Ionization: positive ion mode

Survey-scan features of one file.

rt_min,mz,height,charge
0.14,158.963,7.4e1,-
0.27,128.953,3.9e1,-
0.36,113.966,4.3e1,-
0.70,111.011,2.7e2,-
0.70,128.020,1.5e2,-
0.70,642.883,1.3e2,-
0.70,384.929,1.3e2,-
0.70,114.989,1.1e2,-
0.70,527.890,6.0e1,-
0.70,100.026,5.2e1,-
0.70,611.896,4.5e1,-
0.70,386.913,4.1e1,-
0.71,110.001,7.8e2,-
0.71,223.989,4.6e2,-
0.71,182.963,3.2e2,-
0.71,112.008,2.7e2,1
0.71,640.887,2.6e2,-
0.71,638.880,2.3e2,-
0.71,639.887,2.0e2,-
0.71,254.946,1.9e2,-
0.71,382.931,1.7e2,-
0.71,413.888,1.7e2,-
0.71,224.994,1.7e2,-
0.71,213.918,1.6e2,-
0.71,671.839,1.3e2,-
0.71,151.037,1.3e2,-
0.71,268.953,1.3e2,-
0.71,670.839,1.1e2,-
0.71,383.933,1.1e2,-
0.71,202.973,9.7e1,-
0.71,201.977,8.4e1,-
0.71,412.922,7.1e1,-
0.71,526.903,7.0e1,-
0.71,255.945,6.2e1,-
0.71,214.918,6.1e1,-
0.71,411.928,5.1e1,-
0.71,123.043,3.8e1,-
0.72,200.975,2.4e2,-
0.72,225.987,1.7e2,-
0.72,183.966,1.1e2,-
0.72,184.963,1.0e2,1
0.72,410.927,8.9e1,-
0.72,129.036,7.3e1,-
0.72,231.927,6.6e1,-
0.72,296.945,5.8e1,-
0.73,140.964,1.9e2,-
0.73,112.972,6.1e1,-
0.77,510.785,3.8e2,-
0.77,494.811,2.5e2,-
0.77,258.903,1.7e2,-
0.77,478.838,1.2e2,-
0.77,410.854,1.1e2,-
0.77,664.731,6.3e1,-
0.78,274.875,9.5e2,-
0.78,190.913,3.2e2,-
0.78,426.826,2.5e2,-
0.78,578.770,1.3e2,-
0.78,428.821,8.4e1,-
0.78,192.913,6.6e1,-
0.78,596.744,6.3e1,-
0.79,122.924,9.5e2,-
0.79,276.876,2.1e2,-
0.79,358.840,1.6e2,-
0.79,512.783,1.2e2,-
0.79,380.768,1.0e2,-
0.79,686.667,8.1e1,-
0.79,432.780,7.9e1,-
0.79,1018.548,4.2e1,-
0.79,290.848,2.1e3,-
0.79,206.884,1.3e3,-
0.79,292.850,6.7e2,-
0.79,208.887,3.6e2,-
0.79,442.799,3.2e2,-
0.79,542.733,2.3e2,-
0.79,124.925,1.8e2,-
0.79,444.799,1.2e2,-
0.79,460.769,9.7e1,-
0.79,374.813,6.7e1,-
0.79,730.708,6.3e1,-
0.79,207.893,4.8e1,-
0.81,196.876,1.0e2,-
0.82,185.035,3.0e2,-
0.83,184.076,1.6e2,-
0.83,305.137,1.0e2,-
0.83,105.111,7.5e1,-
0.83,134.047,5.9e1,-
0.85,258.114,1.6e2,-
0.85,148.059,4.6e2,1
0.85,102.055,9.4e1,-
0.86,147.078,1.6e2,-
0.87,219.029,1.3e2,-
0.88,203.053,1.5e2,-
0.89,455.119,2.1e2,-
0.90,381.084,1.7e2,-
0.91,293.066,2.8e2,-
0.91,116.071,2.1e2,-
0.92,263.018,3.8e2,-
0.93,724.206,7.4e1,-
0.93,161.093,4.4e1,-
0.94,365.104,1.2e3,-
0.94,543.132,6.2e2,1
0.94,382.085,5.9e2,-
0.94,383.083,4.6e2,-
0.94,707.223,2.9e2,-
0.94,127.039,2.4e2,-
0.94,343.128,2.3e2,-
0.94,527.157,1.9e2,-
0.94,361.140,8.1e1,-
0.94,123.056,7.1e1,-
0.94,883.258,6.1e1,-
0.94,109.031,5.1e1,-
0.95,276.122,2.1e2,-
0.95,145.051,1.6e2,-
0.95,490.179,1.4e2,-
0.95,1049.330,5.3e1,-
0.95,259.087,4.2e1,-
0.96,723.200,2.3e2,-
0.96,738.161,1.3e2,-
0.96,484.122,7.5e1,-
0.96,576.101,7.2e1,-
0.96,261.045,6.8e1,-
0.96,476.172,6.2e1,-
0.96,725.200,3.9e1,-
0.96,348.073,4.3e2,-
0.96,247.047,1.2e2,-
0.96,396.045,8.3e1,-
0.96,367.107,5.7e1,-
0.96,836.137,4.3e1,-
0.97,837.139,5.4e1,-
0.98,859.128,5.0e1,1
0.98,157.012,4.2e1,-
1.00,130.052,4.2e1,-
1.00,501.033,3.9e1,-
1.01,460.208,4.8e1,-
1.01,118.088,8.1e1,-
1.02,275.997,4.6e1,-
1.07,263.021,1.3e2,-
1.11,277.975,5.7e1,-
1.28,118.087,1.2e2,-
1.30,348.071,6.6e2,-
1.30,349.078,1.3e2,-
1.30,217.132,5.6e1,-
1.31,364.068,6.0e1,-
1.31,161.094,4.2e1,-
1.34,169.015,5.1e1,-
1.34,185.010,6.0e1,-
1.35,242.993,4.1e1,-
1.42,150.060,9.0e1,1
1.42,133.034,6.2e1,-
1.42,141.962,5.9e1,-
1.48,227.018,1.1e2,-
1.48,113.024,7.6e1,-
1.48,449.977,7.6e1,-
1.48,141.019,5.5e1,-
1.48,143.036,5.3e1,-
1.48,222.063,4.2e1,-
1.49,169.015,1.7e2,-
1.49,125.025,4.9e1,-
1.50,437.977,1.8e2,-
1.50,337.092,1.7e2,2
1.50,129.021,1.5e2,-
1.50,438.989,1.4e2,-
1.50,440.988,6.8e1,-
1.50,111.011,5.8e1,-
1.51,393.984,2.1e2,1
1.51,139.004,1.6e2,1
1.51,129.017,1.5e2,-
1.51,215.020,6.3e1,-
1.58,130.052,4.3e1,-
1.72,123.045,2.2e2,-
1.72,165.055,2.1e2,-
1.76,141.961,7.2e1,-
1.81,322.089,1.7e2,-
1.83,113.035,5.3e1,-
1.87,613.161,2.6e2,-
1.87,130.050,4.1e1,-
1.88,182.080,4.3e2,-
1.88,307.080,3.8e2,2
1.88,165.054,2.9e2,-
1.88,484.120,1.0e2,-
1.88,308.082,8.6e1,-
1.88,123.046,6.4e1,-
1.88,183.087,6.2e1,-
1.88,147.046,5.9e1,-
1.88,355.078,5.9e1,-
1.88,229.159,4.4e1,-
1.89,101.023,1.1e2,-
1.89,289.972,6.4e1,-
1.96,132.101,3.6e2,-
1.98,268.100,1.1e3,-
1.98,269.110,1.9e2,-
1.98,136.063,1.6e2,-
1.98,158.963,5.5e1,-
2.00,141.961,5.6e1,-
2.02,158.965,5.7e1,-
2.02,141.962,4.7e1,-
2.05,152.058,4.9e1,-
2.11,158.963,7.4e1,-
2.11,346.120,8.3e1,-
2.12,334.164,6.3e1,-
